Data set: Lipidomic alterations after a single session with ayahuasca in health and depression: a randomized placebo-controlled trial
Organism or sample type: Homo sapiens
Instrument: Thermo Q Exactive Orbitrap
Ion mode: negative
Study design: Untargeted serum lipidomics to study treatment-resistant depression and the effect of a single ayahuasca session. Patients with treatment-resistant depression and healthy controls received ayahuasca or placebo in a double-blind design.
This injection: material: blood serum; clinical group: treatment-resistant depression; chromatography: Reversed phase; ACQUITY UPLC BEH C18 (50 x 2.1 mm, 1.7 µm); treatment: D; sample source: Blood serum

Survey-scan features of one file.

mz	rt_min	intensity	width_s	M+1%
199.134	8.39	2.0e5	9	-
239.129	8.39	1.9e5	32	-
642.264	8.39	1.5e5	6	-
423.384	8.40	4.0e5	50	-
466.337	8.40	3.3e5	5	-
339.290	8.40	3.2e5	15	-
640.265	8.40	2.8e5	9	-
354.014	8.40	2.6e5	16	-
199.097	8.40	2.6e5	24	-
441.294	8.40	2.3e5	4	-
778.587	8.40	2.2e5	26	-
694.247	8.40	2.2e5	8	-
329.160	8.40	2.1e5	22	-
473.282	8.40	1.9e5	28	-
323.220	8.40	1.7e5	10	-
527.323	8.40	1.7e5	12	-
789.612	8.40	1.6e5	10	-
657.371	8.40	1.6e5	6	-
127.040	8.40	1.6e5	8	-
141.092	8.40	1.3e5	4	-
548.314	8.41	3.8e5	6	-
509.350	8.41	3.7e5	6	-
359.171	8.41	2.7e5	30	-
621.262	8.41	2.1e5	13	-
412.895	8.41	2.0e5	7	-
605.251	8.41	1.9e5	6	-
298.156	8.41	1.9e5	25	-
421.300	8.41	1.9e5	4	-
259.119	8.41	1.8e5	20	-
593.515	8.41	1.7e5	5	-
224.993	8.41	1.7e5	6	-
180.066	8.41	1.5e5	9	-
313.238	8.41	1.3e5	13	-
269.088	8.43	2.6e5	24	-
564.237	8.43	2.6e5	6	-
543.321	8.43	2.3e5	24	-
394.981	8.43	1.6e5	5	-
345.228	8.43	1.5e5	6	-
141.023	8.44	3.6e5	11	-
217.014	8.44	3.2e5	32	-
116.929	8.44	2.9e5	30	-
267.233	8.44	2.3e5	48	-
285.026	8.44	2.0e5	25	-
285.207	8.44	2.0e5	39	-
159.103	8.44	1.2e5	7	-
845.611	8.45	5.3e5	38	-
137.027	8.45	4.2e5	5	-
243.124	8.45	2.9e5	16	-
519.349	8.45	2.1e5	8	-
282.252	8.45	2.0e5	35	-
418.914	8.45	1.8e5	13	-
387.267	8.45	1.7e5	5	-
227.129	8.45	1.7e5	13	-
794.569	8.45	1.7e5	11	-
437.276	8.46	5.7e5	48	-
563.234	8.46	4.9e5	8	-
417.341	8.46	3.9e5	14	-
228.205	8.46	2.6e5	35	-
343.176	8.46	2.0e5	25	-
141.011	8.47	3.4e5	6	-
537.487	8.47	2.3e5	31	-
327.254	8.47	1.8e5	12	-
508.240	8.47	1.7e5	7	-
616.273	8.47	1.6e5	6	-
625.286	8.49	2.7e5	16	-
856.565	8.49	2.6e5	7	-
457.281	8.49	2.1e5	7	-
561.325	8.49	1.8e5	6	-
168.030	8.49	1.6e5	14	-
407.187	8.49	1.5e5	7	-
522.281	8.49	1.5e5	12	-
315.181	8.49	1.2e5	9	-
691.339	8.50	2.5e5	15	-
466.265	8.50	2.5e5	15	-
318.995	8.50	2.3e5	38	-
203.983	8.51	2.9e5	28	-
517.280	8.51	2.6e5	27	-
660.553	8.51	2.3e5	19	-
603.306	8.51	1.7e5	8	-
274.962	8.51	1.5e5	6	-
532.287	8.52	2.7e5	53	-
319.034	8.52	1.9e5	4	-
183.033	8.52	1.5e5	12	-
148.970	8.52	1.1e5	7	-
465.581	8.53	4.7e5	9	-
376.296	8.53	2.3e5	14	-
118.918	8.53	2.2e5	38	-
434.933	8.53	1.8e5	9	-
209.004	8.53	1.7e5	9	-
393.171	8.53	1.5e5	4	-
141.012	8.54	3.3e5	6	-
414.886	8.54	2.8e5	22	-
366.270	8.54	2.6e5	47	-
186.114	8.54	1.4e5	11	-
465.263	8.56	5.6e5	4	-
199.045	8.56	1.9e5	44	-
433.316	8.56	1.8e5	15	-
403.324	8.56	1.7e5	5	-
125.097	8.56	1.6e5	8	-
127.040	8.56	1.4e5	7	-
663.529	8.57	3.3e5	40	-
463.293	8.57	3.2e5	24	-
460.330	8.57	3.1e5	57	-
476.985	8.57	2.2e5	5	-
242.176	8.58	2.9e5	29	-
685.600	8.58	1.9e5	7	-
101.061	8.58	1.9e5	24	-
396.983	8.58	1.8e5	9	-
367.262	8.58	1.6e5	6	-
159.976	8.59	2.7e5	17	-
243.160	8.59	2.0e5	16	-
509.334	8.59	1.9e5	7	-
466.037	8.59	1.9e5	5	-
698.328	8.59	1.7e5	9	-
157.051	8.59	1.6e5	8	-
217.108	8.59	1.5e5	8	-
294.179	8.59	1.4e5	9	-
431.030	8.59	1.3e5	10	-
239.094	8.59	1.2e5	6	-
100.934	8.61	3.4e5	32	-
285.271	8.61	3.1e5	34	-
331.176	8.61	2.4e5	14	-
203.991	8.61	1.9e5	28	-
113.061	8.61	1.6e5	24	-
387.329	8.61	1.6e5	7	-
173.045	8.61	1.3e5	6	-
345.156	8.61	1.2e5	6	-
137.027	8.62	5.3e5	9	-
495.337	8.62	5.1e5	50	-
354.014	8.62	3.1e5	6	-
794.568	8.62	2.4e5	4	-
144.111	8.62	2.3e5	45	-
637.305	8.62	1.9e5	8	-
203.029	8.62	1.9e5	12	-
156.005	8.62	1.7e5	9	-
173.082	8.62	1.4e5	6	-
465.034	8.63	5.3e5	20	-
495.318	8.63	1.9e5	14	-
229.108	8.63	1.5e5	5	-
390.296	8.63	1.4e5	8	-
448.294	8.63	1.4e5	6	-
141.011	8.64	3.4e5	14	-
664.322	8.64	2.8e5	11	-
665.317	8.64	2.3e5	8	-
327.254	8.64	2.0e5	4	-
245.103	8.64	1.5e5	3	-
173.118	8.64	1.4e5	4	-
387.203	8.65	2.1e5	12	-
243.124	8.65	1.9e5	11	-
389.182	8.65	1.5e5	6	-
224.023	8.65	1.5e5	9	-
421.309	8.66	2.3e5	3	-
487.290	8.68	3.7e5	56	-
909.550	8.68	3.1e5	7	-
202.030	8.68	3.0e5	14	-
517.302	8.68	2.5e5	5	-
259.155	8.68	2.0e5	6	-
562.288	8.68	1.8e5	14	-
418.914	8.68	1.7e5	5	-
408.286	8.69	2.5e5	18	-
270.252	8.69	2.2e5	6	-
545.228	8.69	2.1e5	5	-
466.433	8.69	2.0e5	7	-
168.020	8.69	2.0e5	30	-
387.274	8.69	1.5e5	8	-
647.511	8.70	5.2e5	18	-
604.253	8.70	5.1e5	12	56
675.541	8.70	4.4e5	4	-
717.462	8.70	4.1e5	12	-
407.265	8.70	3.9e5	5	-
676.292	8.70	3.8e5	37	-
377.003	8.70	3.4e5	9	-
112.982	8.70	2.7e5	11	-
816.576	8.70	2.6e5	9	-
794.570	8.70	2.5e5	9	-
715.286	8.70	2.5e5	7	-
687.542	8.70	2.1e5	7	-
213.015	8.70	2.1e5	14	-
588.307	8.70	2.1e5	6	-
331.140	8.70	2.0e5	19	-
140.972	8.70	1.9e5	87	-
529.269	8.70	1.8e5	11	-
134.865	8.70	1.5e5	10	-
542.300	8.71	5.3e5	14	-
515.281	8.71	4.6e5	17	52
801.262	8.71	2.9e5	16	-
581.515	8.71	2.9e5	18	-
415.233	8.71	2.0e5	15	-
241.145	8.71	1.5e5	7	-
525.309	8.72	3.6e5	66	-
487.210	8.72	2.9e5	29	-
741.296	8.72	2.6e5	8	-
369.301	8.72	2.6e5	11	-
199.134	8.72	2.3e5	20	-
215.129	8.72	2.2e5	15	-
227.165	8.72	2.2e5	36	-
287.045	8.72	2.1e5	25	-
282.252	8.72	2.1e5	16	-
196.994	8.72	1.5e5	8	-
137.027	8.74	4.8e5	24	-
681.302	8.74	3.7e5	27	-
466.265	8.74	2.7e5	14	-
479.306	8.74	2.1e5	7	-
603.307	8.74	2.1e5	3	-
595.276	8.75	5.3e5	58	-
593.515	8.75	2.2e5	17	-
217.014	8.76	3.7e5	9	-
203.029	8.76	2.4e5	9	-
407.186	8.76	1.8e5	13	-
449.099	8.76	1.6e5	11	-
731.477	8.77	3.6e5	29	-
549.295	8.77	2.6e5	12	-
199.098	8.77	2.5e5	18	-
257.103	8.77	2.2e5	16	-
259.155	8.77	2.2e5	7	-
345.155	8.77	2.1e5	16	-
300.081	8.77	1.9e5	11	-
118.918	8.77	1.7e5	10	-
300.263	8.77	1.6e5	14	-
391.305	8.78	4.1e5	8	-
297.280	8.78	3.6e5	25	-
465.371	8.78	3.3e5	7	-
839.574	8.78	3.1e5	25	-
633.494	8.78	2.7e5	22	-
517.301	8.78	2.7e5	12	-
853.534	8.78	2.7e5	12	-
437.025	8.78	2.6e5	17	-
327.254	8.78	2.5e5	6	-
201.077	8.78	2.5e5	7	-
151.040	8.78	2.4e5	6	-
485.214	8.78	2.2e5	11	-
280.974	8.78	2.1e5	6	-
441.018	8.78	2.1e5	9	-
237.993	8.78	2.0e5	27	-
621.262	8.80	3.4e5	19	-
642.263	8.80	2.6e5	14	-
509.334	8.80	1.9e5	14	-
425.364	8.80	1.6e5	9	-
157.051	8.80	1.4e5	6	-
454.292	8.81	5.2e5	62	-
445.267	8.81	4.3e5	3	-
793.568	8.81	4.1e5	22	-
761.598	8.81	3.2e5	8	-
675.542	8.81	2.6e5	9	-
629.339	8.81	2.5e5	22	-
811.543	8.81	2.5e5	10	-
665.317	8.81	2.2e5	4	-
778.588	8.81	2.0e5	14	-
487.209	8.81	1.7e5	9	-
341.196	8.81	1.2e5	6	-
887.556	8.82	5.5e5	6	-
625.287	8.82	3.4e5	32	-
693.302	8.82	3.2e5	22	-
461.240	8.82	2.6e5	14	-
118.969	8.82	2.4e5	48	-
319.034	8.82	2.4e5	20	-
551.343	8.82	2.2e5	41	-
411.348	8.82	2.2e5	6	-
336.910	8.82	2.1e5	41	-
622.209	8.82	2.0e5	6	-
299.150	8.82	1.9e5	22	-
241.181	8.82	1.7e5	6	-
687.540	8.82	1.5e5	6	-
174.992	8.83	2.5e5	82	-
365.032	8.83	2.4e5	32	-
317.160	8.83	2.0e5	7	-
116.080	8.83	1.8e5	19	-
387.329	8.83	1.7e5	6	-
227.129	8.83	1.5e5	4	-
326.314	8.83	1.4e5	6	-
257.139	8.83	1.3e5	6	-
187.097	8.84	2.4e5	46	-
677.290	8.84	2.3e5	11	-
209.969	8.84	2.0e5	9	-
101.061	8.84	1.9e5	8	-
112.982	8.84	1.8e5	4	-
357.192	8.84	1.5e5	9	-
155.108	8.84	1.2e5	6	-
273.134	8.86	2.4e5	41	-
852.610	8.86	1.6e5	7	-
465.034	8.87	5.2e5	11	48
465.568	8.87	5.1e5	8	-
293.891	8.87	1.5e5	6	-
215.129	8.87	1.5e5	5	-
325.311	8.88	5.3e5	32	-
329.161	8.88	2.9e5	17	-
156.944	8.88	2.4e5	14	-
401.219	8.88	2.2e5	54	-
183.033	8.88	1.7e5	21	-
484.265	8.89	4.2e5	39	-
694.248	8.89	3.8e5	25	64
463.328	8.89	3.4e5	30	-
637.305	8.89	3.3e5	19	-
698.329	8.89	3.2e5	50	-
846.620	8.89	3.1e5	13	-
519.349	8.89	2.8e5	34	-
116.579	8.89	2.5e5	60	-
203.029	8.89	2.3e5	12	-
255.124	8.89	2.2e5	4	-
826.597	8.89	2.1e5	9	-
126.987	8.89	1.9e5	8	-
360.017	8.89	1.5e5	7	-
241.145	8.89	1.4e5	14	-
156.998	8.89	1.3e5	7	-
379.252	8.90	3.2e5	12	-
301.166	8.90	2.1e5	14	-
116.453	8.90	2.1e5	57	-
276.931	8.90	1.7e5	6	-
178.095	8.90	1.6e5	7	-
364.985	8.92	2.5e5	12	-
271.228	8.92	2.4e5	11	-
558.300	8.92	2.2e5	10	-
541.346	8.92	2.0e5	11	-
270.252	8.92	2.0e5	11	-
113.061	8.92	1.9e5	8	-
224.993	8.92	1.8e5	5	-
621.002	8.92	1.7e5	6	-
180.066	8.92	1.7e5	9	-
356.965	8.92	1.5e5	5	-
433.316	8.93	2.1e5	18	-
545.228	8.93	2.1e5	14	-
561.325	8.93	2.1e5	4	-
567.224	8.93	2.0e5	6	-
279.039	8.93	1.8e5	13	-
213.077	8.93	1.6e5	5	-
245.997	8.93	1.3e5	4	-
621.208	8.94	2.9e5	37	-
264.160	8.94	2.3e5	10	-
343.176	8.94	1.6e5	7	-
465.582	8.95	5.1e5	6	-
586.334	8.95	4.2e5	28	-
259.119	8.95	1.7e5	25	-
465.361	8.96	4.7e5	59	-
465.049	8.96	4.3e5	9	-
116.328	8.96	3.5e5	54	-
116.204	8.96	2.8e5	56	-
778.588	8.96	2.4e5	6	-
123.902	8.96	2.3e5	16	-
327.254	8.96	2.3e5	9	-
549.295	8.96	1.8e5	8	-
466.282	8.98	5.7e5	47	-
509.359	8.98	5.7e5	24	-
257.140	8.98	2.6e5	9	-
431.228	8.98	2.2e5	21	-
628.344	8.98	1.8e5	5	-
200.174	8.98	1.6e5	4	-
887.565	8.99	3.3e5	7	-
196.994	8.99	1.9e5	6	-
510.354	8.99	1.8e5	4	-
234.158	8.99	1.6e5	6	-
341.196	8.99	1.6e5	6	-
183.005	8.99	1.3e5	7	-
446.261	9.00	2.4e5	23	-
300.081	9.00	1.8e5	5	-
268.902	9.00	1.4e5	10	-
227.165	9.01	2.4e5	11	-
217.088	9.01	2.2e5	70	-
336.964	9.01	1.8e5	10	-
508.481	9.02	2.6e5	17	-
408.286	9.02	2.1e5	8	-
495.318	9.02	2.0e5	20	-
157.050	9.02	1.8e5	11	-
359.208	9.02	1.7e5	10	-
200.945	9.02	1.5e5	4	-
146.025	9.04	2.5e5	15	-
479.306	9.04	2.3e5	16	-
168.020	9.04	1.9e5	4	-
565.268	9.05	3.9e5	52	-
217.014	9.05	3.8e5	14	-
616.272	9.05	3.7e5	45	-
141.022	9.05	3.4e5	21	-
845.506	9.05	3.1e5	5	-
913.556	9.05	2.7e5	12	-
665.317	9.05	2.7e5	11	-
485.213	9.05	2.5e5	8	-
211.134	9.05	2.4e5	24	-
301.011	9.05	2.0e5	5	-
699.470	9.05	2.0e5	8	-
487.210	9.05	1.9e5	9	-
248.080	9.05	1.9e5	21	-
209.004	9.05	1.3e5	11	-
194.928	9.05	1.2e5	5	-
548.297	9.06	2.7e5	21	-
401.219	9.06	2.5e5	27	-
203.029	9.06	2.2e5	11	-
156.944	9.06	2.0e5	9	-
448.999	9.06	1.3e5	4	-
148.970	9.06	1.3e5	7	-
227.129	9.06	1.2e5	6	-
473.282	9.07	2.5e5	24	-
201.077	9.07	1.7e5	9	-
793.568	9.08	2.2e5	12	-
116.921	9.08	1.5e5	5	-
617.268	9.08	1.4e5	8	-
304.964	9.10	4.5e5	27	-
582.377	9.10	3.1e5	11	-
826.597	9.10	2.7e5	4	-
199.098	9.10	2.7e5	27	-
215.010	9.10	2.5e5	99	-
199.134	9.10	2.1e5	10	-
